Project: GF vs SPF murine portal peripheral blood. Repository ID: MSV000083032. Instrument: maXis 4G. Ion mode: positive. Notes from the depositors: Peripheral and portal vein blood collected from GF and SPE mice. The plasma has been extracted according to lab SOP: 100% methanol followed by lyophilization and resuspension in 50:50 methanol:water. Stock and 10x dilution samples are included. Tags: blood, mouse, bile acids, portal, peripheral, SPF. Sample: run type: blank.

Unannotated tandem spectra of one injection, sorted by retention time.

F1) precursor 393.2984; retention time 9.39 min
• 172.1160 → 138
• 183.0226 → 119
• 191.0258 → 125
• 203.9432 → 155
• 240.1516 → 133
• 247.0290 → 119
• 349.7264 → 147
• 350.7729 → 111
• 355.8418 → 116
• 393.2978 → 999

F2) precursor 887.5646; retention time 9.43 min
• 95.0892 → 219
• 184.0741 → 379
• 395.3112 → 236
• 428.2373 → 198
• 478.3401 → 236
• 622.6153 → 219
• 627.5345 → 999
• 628.5309 → 455
• 629.5445 → 245
• 645.8779 → 211

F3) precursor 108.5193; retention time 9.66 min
• 77.0022 → 87
• 78.0005 → 217
• 86.0025 → 184
• 87.0052 → 999
• 90.9481 → 79
• 91.9031 → 94
• 96.0117 → 400
• 97.0046 → 138

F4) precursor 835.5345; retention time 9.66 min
• 164.9979 → 231
• 184.0759 → 743
• 304.9963 → 165
• 331.1982 → 147
• 504.3291 → 253
• 575.5098 → 999
• 576.5067 → 187
• 647.5056 → 231
• 651.5381 → 150
• 696.7659 → 153

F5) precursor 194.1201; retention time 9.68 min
• 135.0449 → 296
• 136.0518 → 133
• 151.1131 → 88
• 151.9478 → 221
• 153.0148 → 112
• 169.9612 → 82
• 191.1103 → 126
• 194.1212 → 999

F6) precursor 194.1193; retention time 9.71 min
• 84.9440 → 115
• 99.0845 → 95
• 107.0512 → 147
• 123.9546 → 85
• 135.0433 → 100
• 136.0465 → 105
• 138.0696 → 167
• 141.0066 → 120
• 169.9635 → 182
• 194.1184 → 999

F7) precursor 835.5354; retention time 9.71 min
• 184.0737 → 999
• 263.2365 → 270
• 314.9948 → 140
• 575.5009 → 897
• 576.5114 → 348
• 577.5044 → 184
• 647.4946 → 251
• 651.5280 → 224
• 831.5782 → 235
• 832.5436 → 219

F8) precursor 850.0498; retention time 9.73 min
• 184.0768 → 225
• 216.9782 → 118
• 225.9368 → 111
• 227.9249 → 136
• 339.0266 → 109
• 543.9628 → 127
• 655.9628 → 116
• 675.9656 → 111
• 808.0038 → 999
• 809.0115 → 154

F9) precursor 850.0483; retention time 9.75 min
• 86.0983 → 137
• 124.9986 → 222
• 184.0784 → 109
• 319.9291 → 246
• 328.9670 → 94
• 655.9771 → 92
• 676.0159 → 148
• 807.9973 → 999
• 809.0035 → 399
• 850.0572 → 343

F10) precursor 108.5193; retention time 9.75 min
• 82.9972 → 423
• 86.0100 → 116
• 87.0053 → 999
• 96.0112 → 206
• 99.9481 → 101

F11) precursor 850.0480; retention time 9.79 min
• 184.0756 → 449
• 192.9617 → 68
• 293.0459 → 79
• 359.9463 → 73
• 371.7629 → 69
• 471.9690 → 107
• 542.4877 → 102
• 808.0026 → 999
• 809.0151 → 107
• 846.5018 → 101

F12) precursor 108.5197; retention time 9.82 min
• 78.0012 → 140
• 83.1179 → 131
• 86.0052 → 148
• 87.0063 → 999
• 88.9435 → 157
• 105.0021 → 119
• 105.1456 → 55

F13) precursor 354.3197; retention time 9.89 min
• 95.0160 → 200
• 184.0721 → 404
• 230.1418 → 145
• 264.2733 → 248
• 313.2918 → 372
• 314.2976 → 145
• 331.3017 → 999
• 332.3008 → 215
• 349.3095 → 148
• 354.3188 → 615

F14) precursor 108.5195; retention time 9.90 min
• 78.0029 → 75
• 86.0076 → 97
• 87.0058 → 999
• 88.0074 → 36
• 96.0098 → 122
• 96.9334 → 29
• 97.0131 → 112
• 99.9472 → 134

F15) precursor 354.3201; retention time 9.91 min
• 77.0062 → 93
• 131.0898 → 195
• 184.0746 → 798
• 185.0784 → 84
• 264.2695 → 331
• 313.2938 → 200
• 331.3033 → 999
• 332.3044 → 291
• 349.3148 → 134
• 354.3182 → 347

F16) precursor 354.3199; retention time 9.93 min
• 77.0066 → 323
• 86.0985 → 157
• 113.0813 → 165
• 127.0924 → 165
• 184.0763 → 759
• 256.2630 → 261
• 264.2686 → 465
• 265.2775 → 237
• 331.3025 → 999
• 332.3095 → 656

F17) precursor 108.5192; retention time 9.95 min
• 77.0003 → 45
• 78.9974 → 102
• 82.9998 → 135
• 87.0054 → 999
• 87.0804 → 123
• 91.0144 → 65
• 96.0113 → 164
• 105.0163 → 135

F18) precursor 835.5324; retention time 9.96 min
• 95.0881 → 101
• 146.9821 → 113
• 180.9554 → 103
• 184.0766 → 966
• 452.1530 → 103
• 478.3460 → 98
• 575.5035 → 999
• 576.5050 → 550
• 647.5022 → 101
• 833.5983 → 94

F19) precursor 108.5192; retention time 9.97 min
• 77.9997 → 533
• 79.9434 → 111
• 85.0077 → 197
• 87.0052 → 999
• 93.0490 → 134
• 94.0154 → 154
• 96.0102 → 569

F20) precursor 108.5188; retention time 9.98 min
• 77.0025 → 233
• 80.9420 → 108
• 82.9971 → 208
• 87.0064 → 325
• 90.0019 → 62
• 95.0138 → 142
• 95.0332 → 175
• 96.0101 → 999
• 104.0180 → 191

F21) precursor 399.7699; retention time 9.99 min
• 223.0486 → 222
• 295.1958 → 333
• 306.2373 → 217
• 321.2092 → 217
• 337.2075 → 391
• 339.2243 → 999
• 350.7534 → 236
• 379.2504 → 348
• 388.2609 → 299
• 389.2646 → 309

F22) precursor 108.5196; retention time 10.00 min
• 77.0005 → 126
• 77.9989 → 388
• 85.0084 → 162
• 86.0087 → 250
• 87.0052 → 999
• 96.0106 → 402
• 99.9494 → 106
• 105.0177 → 159

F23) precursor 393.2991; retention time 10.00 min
• 198.0823 → 648
• 221.1479 → 703
• 264.2740 → 999
• 359.2757 → 740
• 359.7979 → 740
• 368.2870 → 666
• 368.7828 → 925
• 371.2685 → 759
• 380.2812 → 759
• 380.7652 → 703

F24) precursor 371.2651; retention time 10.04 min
• 129.0556 → 368
• 147.0663 → 371
• 162.9452 → 100
• 213.0998 → 101
• 259.1930 → 101
• 285.0142 → 90
• 355.0700 → 226
• 359.2678 → 119
• 369.1860 → 133
• 371.2640 → 999

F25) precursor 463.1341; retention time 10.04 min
• 207.0353 → 249
• 223.0673 → 999
• 224.0699 → 203
• 225.0448 → 873
• 281.0578 → 383
• 297.0869 → 629
• 298.0878 → 214
• 299.0605 → 978
• 301.0591 → 207
• 355.0692 → 194

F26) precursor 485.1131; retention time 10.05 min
• 87.0987 → 116
• 140.0708 → 134
• 225.0780 → 131
• 285.0316 → 110
• 319.1979 → 119
• 338.0843 → 142
• 411.1969 → 113
• 437.3470 → 168
• 479.9648 → 125
• 485.1107 → 999

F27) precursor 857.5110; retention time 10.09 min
• 95.0853 → 165
• 164.1565 → 185
• 184.0744 → 999
• 283.0228 → 263
• 385.2028 → 201
• 571.3599 → 181
• 599.4951 → 201
• 602.2354 → 216
• 672.4814 → 263
• 673.5270 → 185

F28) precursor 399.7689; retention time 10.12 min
• 102.0913 → 302
• 237.9962 → 295
• 294.1653 → 528
• 321.1426 → 289
• 337.2047 → 993
• 338.2064 → 314
• 339.2211 → 999
• 340.2298 → 320
• 357.2337 → 314
• 379.2436 → 471

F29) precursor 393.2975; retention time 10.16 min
• 151.1460 → 103
• 164.0292 → 132
• 201.0765 → 145
• 211.1033 → 97
• 261.1561 → 100
• 368.2872 → 232
• 377.0677 → 103
• 380.2676 → 282
• 380.7781 → 111
• 393.2975 → 999

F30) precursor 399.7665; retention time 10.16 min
• 95.0850 → 318
• 182.9516 → 363
• 184.0756 → 291
• 221.1222 → 367
• 319.1904 → 273
• 337.2096 → 260
• 339.2193 → 999
• 349.0023 → 229
• 387.2584 → 233
• 388.2689 → 363

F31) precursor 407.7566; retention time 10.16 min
• 115.0760 → 446
• 184.0736 → 999
• 264.2699 → 659
• 271.9323 → 521
• 309.1524 → 457
• 323.2351 → 489
• 337.1902 → 531
• 355.2046 → 776
• 365.1934 → 510
• 405.2752 → 521

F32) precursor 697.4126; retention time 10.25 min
• 125.0027 → 244
• 160.9573 → 79
• 181.1192 → 71
• 184.0745 → 999
• 220.0186 → 52
• 326.1803 → 58
• 332.1469 → 55
• 429.2749 → 55
• 437.7777 → 54
• 697.4091 → 317

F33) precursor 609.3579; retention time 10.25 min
• 169.0910 → 113
• 181.0178 → 104
• 389.1618 → 96
• 393.9856 → 107
• 436.2114 → 96
• 501.7435 → 96
• 547.8538 → 110
• 564.9228 → 96
• 601.9180 → 133
• 609.3641 → 999

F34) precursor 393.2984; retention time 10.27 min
• 151.0412 → 97
• 181.1231 → 84
• 300.1971 → 93
• 353.2802 → 101
• 359.2737 → 84
• 360.7972 → 103
• 371.2637 → 103
• 377.1437 → 88
• 380.2717 → 169
• 393.3005 → 999

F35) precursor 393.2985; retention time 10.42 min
• 121.0986 → 81
• 139.0092 → 74
• 162.9969 → 87
• 184.0783 → 85
• 243.1547 → 74
• 262.2534 → 68
• 350.3052 → 72
• 351.0660 → 81
• 368.7891 → 150
• 393.2976 → 999

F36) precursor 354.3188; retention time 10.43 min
• 75.0266 → 196
• 77.0065 → 242
• 113.0770 → 144
• 131.0892 → 154
• 184.0745 → 289
• 264.2781 → 142
• 313.2919 → 255
• 331.3024 → 999
• 332.3097 → 218
• 354.3187 → 545

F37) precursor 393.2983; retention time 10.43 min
• 85.1038 → 135
• 123.0793 → 139
• 124.0947 → 168
• 149.0231 → 380
• 184.0731 → 135
• 277.1329 → 139
• 359.2836 → 252
• 368.2838 → 179
• 391.2025 → 252
• 393.2984 → 999

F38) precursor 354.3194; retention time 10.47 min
• 77.0088 → 139
• 99.0630 → 116
• 131.0936 → 151
• 184.0747 → 200
• 264.2709 → 155
• 313.2968 → 261
• 331.3039 → 999
• 332.3136 → 198
• 349.3162 → 102
• 354.3216 → 415

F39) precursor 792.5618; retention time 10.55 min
• 86.0980 → 60
• 125.0003 → 84
• 184.0746 → 999
• 185.0784 → 147
• 186.0793 → 70
• 649.5173 → 24
• 788.6047 → 216
• 789.6153 → 123
• 790.5527 → 27
• 790.6208 → 51

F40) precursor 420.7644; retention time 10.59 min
• 125.0015 → 295
• 163.0194 → 250
• 184.0746 → 470
• 272.9944 → 270
• 334.1732 → 450
• 335.1683 → 999
• 336.1643 → 315
• 337.1740 → 265
• 338.1685 → 375
• 420.7704 → 350

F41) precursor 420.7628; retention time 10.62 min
• 86.0974 → 504
• 163.0168 → 900
• 168.0760 → 682
• 228.0467 → 603
• 235.1111 → 475
• 333.1517 → 475
• 335.1688 → 761
• 336.1712 → 851
• 337.1633 → 999
• 343.1978 → 841

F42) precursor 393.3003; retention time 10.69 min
• 147.0092 → 103
• 158.9968 → 110
• 174.9892 → 88
• 178.9185 → 81
• 219.1516 → 130
• 219.9921 → 133
• 281.1332 → 83
• 319.2014 → 98
• 391.1104 → 91
• 393.2973 → 999

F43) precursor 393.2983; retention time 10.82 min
• 168.0759 → 111
• 169.0201 → 98
• 184.0712 → 254
• 184.9815 → 98
• 313.1649 → 166
• 331.1617 → 106
• 368.7910 → 98
• 372.2108 → 146
• 391.2826 → 166
• 393.2980 → 999

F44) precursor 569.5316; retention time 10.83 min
• 99.0520 → 125
• 104.1096 → 152
• 151.0726 → 149
• 301.2375 → 146
• 332.2193 → 210
• 360.3257 → 152
• 381.2290 → 140
• 566.3436 → 304
• 567.3310 → 222
• 569.5292 → 999

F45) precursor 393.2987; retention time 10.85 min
• 127.1127 → 131
• 157.0041 → 125
• 167.0448 → 112
• 200.1029 → 125
• 229.1195 → 118
• 359.2129 → 115
• 380.2702 → 112
• 391.1448 → 134
• 391.1595 → 112
• 393.2986 → 999

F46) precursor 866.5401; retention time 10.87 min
• 95.0883 → 135
• 146.9817 → 164
• 163.0195 → 159
• 184.0752 → 378
• 508.3675 → 98
• 603.5381 → 999
• 604.5454 → 131
• 808.5941 → 160
• 864.5737 → 94
• 866.5426 → 208

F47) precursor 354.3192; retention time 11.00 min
• 75.0270 → 224
• 76.0293 → 123
• 77.0063 → 134
• 95.0199 → 158
• 99.0620 → 301
• 117.0725 → 172
• 313.2952 → 330
• 331.3033 → 999
• 332.3040 → 245
• 354.3218 → 734

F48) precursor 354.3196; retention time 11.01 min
• 75.0276 → 86
• 77.0074 → 113
• 95.0186 → 98
• 99.0675 → 86
• 113.0807 → 89
• 184.0717 → 124
• 313.2880 → 221
• 331.3042 → 999
• 332.3070 → 310
• 354.3195 → 614

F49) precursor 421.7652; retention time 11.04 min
• 86.0982 → 977
• 123.0417 → 446
• 163.0143 → 441
• 167.0122 → 294
• 181.0330 → 379
• 184.0722 → 455
• 198.9991 → 281
• 335.1640 → 549
• 336.1787 → 294
• 337.1705 → 999

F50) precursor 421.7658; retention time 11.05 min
• 153.0227 → 427
• 163.0208 → 354
• 176.9880 → 299
• 184.0750 → 346
• 334.1721 → 589
• 335.1696 → 546
• 337.1700 → 999
• 339.1644 → 444
• 419.2481 → 248
• 421.7638 → 427

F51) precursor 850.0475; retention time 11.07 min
• 184.0747 → 426
• 221.1485 → 77
• 245.9412 → 100
• 276.9714 → 70
• 297.0074 → 67
• 299.9272 → 86
• 543.9531 → 104
• 807.9962 → 999
• 808.9998 → 245
• 850.0535 → 182

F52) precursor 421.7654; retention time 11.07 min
• 140.9843 → 354
• 143.0017 → 305
• 184.0747 → 521
• 185.0108 → 296
• 189.0107 → 300
• 191.0066 → 358
• 334.1711 → 999
• 335.1548 → 385
• 337.1674 → 685
• 339.1629 → 305

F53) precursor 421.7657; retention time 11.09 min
• 125.0012 → 404
• 184.0753 → 409
• 185.0092 → 999
• 199.0269 → 414
• 333.1487 → 458
• 334.1740 → 429
• 336.1779 → 390
• 337.1664 → 682
• 339.1693 → 400
• 340.1659 → 404

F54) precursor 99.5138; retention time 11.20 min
• 79.9962 → 118
• 83.9989 → 127
• 87.0033 → 115
• 88.0051 → 436
• 89.0042 → 146
• 96.0121 → 200
• 97.0114 → 999
• 98.0072 → 315

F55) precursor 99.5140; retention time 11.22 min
• 77.9988 → 160
• 88.0046 → 999
• 89.0021 → 337
• 97.0124 → 856
• 98.0104 → 139

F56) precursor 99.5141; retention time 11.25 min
• 79.0031 → 50
• 79.9970 → 128
• 88.0049 → 409
• 89.0046 → 107
• 97.0117 → 999
• 98.0082 → 425

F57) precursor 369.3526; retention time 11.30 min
• 109.1029 → 259
• 121.1055 → 243
• 123.1183 → 296
• 135.1180 → 201
• 147.1211 → 284
• 149.1353 → 325
• 161.1319 → 370
• 237.1187 → 206
• 245.2304 → 206
• 369.3496 → 999

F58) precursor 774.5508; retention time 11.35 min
• 86.0997 → 58
• 125.0040 → 84
• 184.0752 → 999
• 185.0760 → 103
• 385.2801 → 62
• 390.2742 → 60
• 693.9880 → 103
• 772.5787 → 153
• 772.6200 → 73
• 774.5443 → 65

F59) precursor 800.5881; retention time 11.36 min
• 86.0976 → 72
• 125.0000 → 53
• 146.9824 → 84
• 184.0745 → 999
• 185.0780 → 53
• 600.5142 → 39
• 621.4898 → 82
• 745.4703 → 44
• 798.6622 → 35
• 800.5767 → 105

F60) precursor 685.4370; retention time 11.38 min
• 117.0927 → 134
• 137.0565 → 200
• 207.1020 → 134
• 225.1271 → 140
• 327.1813 → 177
• 341.1513 → 137
• 355.0786 → 157
• 363.1860 → 134
• 372.1081 → 140
• 685.4366 → 999

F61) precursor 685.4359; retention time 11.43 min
• 184.0746 → 92
• 193.0906 → 85
• 260.0443 → 87
• 337.1642 → 89
• 353.2887 → 157
• 369.1532 → 92
• 423.1674 → 89
• 682.3135 → 107
• 682.3571 → 109
• 685.4380 → 999

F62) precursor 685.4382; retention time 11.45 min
• 122.0376 → 76
• 184.0750 → 105
• 235.1288 → 70
• 321.1773 → 85
• 359.9935 → 70
• 373.3213 → 107
• 427.0067 → 78
• 446.3671 → 98
• 683.4886 → 85
• 685.4340 → 999

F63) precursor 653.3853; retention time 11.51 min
• 111.0411 → 80
• 123.0421 → 92
• 125.0010 → 84
• 184.0758 → 173
• 209.0905 → 97
• 235.1349 → 77
• 340.1529 → 80
• 422.7543 → 79
• 650.3209 → 87
• 653.3842 → 999

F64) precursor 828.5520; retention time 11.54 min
• 86.0956 → 100
• 146.9829 → 227
• 184.0739 → 999
• 645.4783 → 191
• 646.4885 → 136
• 825.5546 → 95
• 826.0619 → 90
• 826.5293 → 86
• 826.5858 → 87
• 828.5502 → 747

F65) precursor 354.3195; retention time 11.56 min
• 75.0278 → 204
• 89.0422 → 97
• 99.0648 → 136
• 107.0535 → 108
• 117.0737 → 126
• 131.0918 → 90
• 313.2951 → 203
• 331.3028 → 999
• 332.3129 → 438
• 354.3213 → 333

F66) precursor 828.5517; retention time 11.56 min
• 86.0976 → 115
• 104.1108 → 95
• 125.0022 → 115
• 146.9842 → 350
• 184.0744 → 918
• 550.3282 → 97
• 623.4992 → 203
• 645.4836 → 445
• 646.4941 → 233
• 828.5493 → 999

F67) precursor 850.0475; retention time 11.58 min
• 86.0970 → 72
• 184.0746 → 999
• 251.0859 → 82
• 299.0619 → 109
• 675.9742 → 69
• 783.0192 → 104
• 808.0023 → 744
• 809.0119 → 190
• 846.5341 → 104
• 850.0569 → 132

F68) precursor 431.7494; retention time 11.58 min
• 86.0992 → 595
• 163.0146 → 306
• 177.0191 → 336
• 184.0728 → 999
• 190.9990 → 319
• 198.9994 → 315
• 227.0230 → 298
• 382.1717 → 280
• 419.2598 → 361
• 420.2549 → 327

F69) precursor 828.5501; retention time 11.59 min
• 86.0989 → 142
• 146.9832 → 320
• 184.0754 → 357
• 550.3281 → 77
• 623.5064 → 114
• 645.4815 → 314
• 646.4860 → 148
• 769.4786 → 94
• 770.4857 → 67
• 828.5518 → 999

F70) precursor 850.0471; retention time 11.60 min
• 146.9829 → 57
• 184.0753 → 999
• 248.9172 → 82
• 675.9727 → 77
• 676.0018 → 75
• 806.5754 → 66
• 808.0043 → 781
• 809.0029 → 229
• 846.6292 → 59
• 850.0443 → 191

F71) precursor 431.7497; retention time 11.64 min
• 86.0974 → 327
• 125.0017 → 409
• 140.9890 → 572
• 163.0145 → 423
• 181.0284 → 464
• 184.0748 → 999
• 217.0153 → 330
• 241.0431 → 338
• 382.1765 → 342
• 419.2566 → 290

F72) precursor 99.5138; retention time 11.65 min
• 84.9480 → 179
• 88.0064 → 999
• 89.0016 → 373
• 96.0106 → 158
• 97.0120 → 757
• 98.0115 → 368

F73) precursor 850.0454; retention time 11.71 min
• 86.0981 → 182
• 146.9870 → 77
• 167.0544 → 76
• 184.0742 → 999
• 319.9376 → 86
• 371.1037 → 185
• 808.0038 → 978
• 809.0029 → 127
• 846.6406 → 99
• 850.0447 → 213

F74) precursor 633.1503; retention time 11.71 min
• 226.0482 → 54
• 283.0545 → 77
• 286.0082 → 59
• 301.0613 → 90
• 355.0677 → 58
• 371.0959 → 74
• 372.1067 → 70
• 373.0986 → 185
• 374.0981 → 66
• 633.1536 → 999

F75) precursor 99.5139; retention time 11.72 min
• 79.0036 → 115
• 83.0945 → 109
• 88.0064 → 999
• 89.0075 → 129
• 93.0046 → 153
• 97.0128 → 505
• 98.0070 → 191

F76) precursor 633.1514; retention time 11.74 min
• 133.0861 → 58
• 184.0758 → 91
• 224.0620 → 63
• 225.0662 → 88
• 251.0854 → 63
• 285.0093 → 72
• 301.0646 → 56
• 374.0908 → 85
• 447.1128 → 83
• 633.1512 → 999

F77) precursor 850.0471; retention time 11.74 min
• 124.9997 → 100
• 184.0738 → 999
• 499.3478 → 57
• 543.9564 → 105
• 685.4527 → 82
• 807.9345 → 72
• 808.0006 → 801
• 809.0120 → 173
• 828.5666 → 50
• 850.0490 → 228

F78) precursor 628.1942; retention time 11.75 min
• 223.0670 → 304
• 225.0477 → 466
• 285.0072 → 284
• 298.0851 → 350
• 300.0618 → 218
• 355.0698 → 204
• 357.0745 → 243
• 371.1027 → 999
• 445.1249 → 489
• 625.2949 → 204

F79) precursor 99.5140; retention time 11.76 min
• 79.0010 → 615
• 85.9522 → 145
• 88.0056 → 674
• 88.0467 → 172
• 89.0013 → 180
• 97.0119 → 999
• 98.0030 → 321

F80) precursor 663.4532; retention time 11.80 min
• 327.0777 → 399
• 383.1370 → 248
• 384.1483 → 121
• 439.2036 → 432
• 495.2658 → 979
• 496.2693 → 186
• 551.3304 → 239
• 607.3920 → 339
• 608.3873 → 180
• 663.4532 → 999

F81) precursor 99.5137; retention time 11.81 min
• 75.9460 → 131
• 78.9996 → 93
• 88.0053 → 889
• 88.0895 → 135
• 89.0032 → 999
• 97.0116 → 957
• 98.0088 → 177

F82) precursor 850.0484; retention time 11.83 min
• 146.9807 → 107
• 184.0739 → 999
• 185.0771 → 179
• 186.9614 → 68
• 333.2112 → 75
• 504.3431 → 68
• 550.3257 → 84
• 808.0034 → 816
• 808.9987 → 153
• 850.0453 → 240

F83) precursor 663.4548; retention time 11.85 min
• 327.0786 → 485
• 383.1384 → 413
• 384.1441 → 151
• 439.2041 → 365
• 495.2694 → 999
• 496.2726 → 211
• 551.3326 → 375
• 607.3884 → 419
• 608.3928 → 310
• 663.4533 → 908

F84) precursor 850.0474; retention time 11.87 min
• 125.0010 → 135
• 146.9813 → 64
• 184.0746 → 999
• 431.9309 → 68
• 550.3249 → 92
• 673.5278 → 67
• 795.4918 → 67
• 808.0027 → 793
• 808.9911 → 117
• 850.0510 → 219

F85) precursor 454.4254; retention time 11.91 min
• 138.1277 → 248
• 166.1225 → 147
• 184.1345 → 249
• 185.1331 → 85
• 270.3142 → 382
• 271.3208 → 132
• 295.1470 → 89
• 436.4144 → 999
• 437.4194 → 510
• 454.4248 → 596

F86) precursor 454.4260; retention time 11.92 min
• 138.1277 → 315
• 166.1227 → 483
• 184.1347 → 845
• 207.1434 → 138
• 270.3194 → 559
• 271.3181 → 128
• 408.4168 → 144
• 436.4156 → 999
• 437.4229 → 300
• 454.4227 → 670

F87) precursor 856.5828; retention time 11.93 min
• 86.0985 → 210
• 146.9846 → 328
• 184.0752 → 787
• 478.3306 → 209
• 649.5218 → 132
• 671.5029 → 127
• 673.5166 → 419
• 795.4981 → 130
• 854.5560 → 623
• 856.5765 → 999

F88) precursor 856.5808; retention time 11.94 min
• 105.0704 → 172
• 146.9825 → 254
• 184.0762 → 813
• 671.5074 → 161
• 672.4954 → 149
• 673.5101 → 349
• 674.5191 → 186
• 797.5037 → 180
• 854.5675 → 545
• 856.5809 → 999

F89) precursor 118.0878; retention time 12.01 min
• 76.9368 → 43
• 104.9411 → 42
• 118.0876 → 999

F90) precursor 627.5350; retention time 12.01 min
• 184.0759 → 191
• 203.1408 → 191
• 229.0350 → 200
• 299.0639 → 279
• 341.3149 → 229
• 358.1396 → 191
• 367.2092 → 208
• 469.2090 → 187
• 624.0413 → 291
• 627.5356 → 999

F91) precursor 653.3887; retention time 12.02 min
• 123.0811 → 87
• 184.0756 → 270
• 227.0879 → 68
• 232.1299 → 74
• 247.1278 → 67
• 352.4039 → 61
• 629.5349 → 54
• 634.5833 → 59
• 650.4083 → 110
• 653.3870 → 999

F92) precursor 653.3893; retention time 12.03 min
• 175.1014 → 78
• 184.0759 → 200
• 294.0449 → 75
• 618.6916 → 70
• 633.6427 → 67
• 650.4424 → 90
• 651.2956 → 80
• 651.3475 → 126
• 651.4550 → 110
• 653.3817 → 999

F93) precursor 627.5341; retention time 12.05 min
• 86.1010 → 193
• 91.0570 → 386
• 163.9682 → 193
• 187.1472 → 207
• 353.1975 → 217
• 395.3131 → 226
• 492.7049 → 198
• 624.3447 → 217
• 625.3391 → 250
• 627.5434 → 999

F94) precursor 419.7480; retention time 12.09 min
• 86.0991 → 650
• 124.9993 → 390
• 154.9988 → 237
• 163.0172 → 602
• 184.0746 → 999
• 223.0270 → 465
• 231.0355 → 387
• 337.1674 → 389
• 358.1711 → 249
• 361.1716 → 341

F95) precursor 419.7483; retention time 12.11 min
• 86.0981 → 464
• 125.0012 → 430
• 163.0157 → 540
• 184.0759 → 999
• 185.0132 → 264
• 199.0337 → 226
• 241.0398 → 257
• 265.0705 → 217
• 361.1647 → 582
• 363.1633 → 214

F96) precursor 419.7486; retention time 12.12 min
• 86.0969 → 708
• 125.0012 → 596
• 140.9862 → 206
• 163.0152 → 366
• 167.0011 → 247
• 184.0743 → 999
• 203.0184 → 287
• 229.0348 → 239
• 358.1715 → 233
• 361.1661 → 337

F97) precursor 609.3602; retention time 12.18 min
• 123.0433 → 83
• 171.1175 → 74
• 181.0827 → 62
• 208.0922 → 55
• 277.1474 → 61
• 281.0484 → 55
• 325.1113 → 64
• 431.2737 → 55
• 590.5932 → 68
• 609.3535 → 999

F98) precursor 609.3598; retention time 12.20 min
• 184.0894 → 47
• 228.0944 → 47
• 324.2901 → 51
• 355.0707 → 44
• 363.1995 → 44
• 365.1222 → 51
• 541.7024 → 53
• 607.2911 → 70
• 607.5743 → 65
• 609.3572 → 999

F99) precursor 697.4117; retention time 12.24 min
• 163.1543 → 58
• 184.0741 → 61
• 265.1436 → 52
• 351.1782 → 55
• 364.2636 → 58
• 515.9522 → 54
• 675.5949 → 77
• 693.6037 → 57
• 694.6320 → 182
• 697.4151 → 999

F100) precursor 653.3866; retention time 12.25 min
• 144.0766 → 50
• 155.0324 → 70
• 184.0738 → 185
• 207.0828 → 55
• 209.1161 → 60
• 227.0880 → 79
• 264.2682 → 72
• 650.4413 → 64
• 650.5000 → 82
• 653.3831 → 999
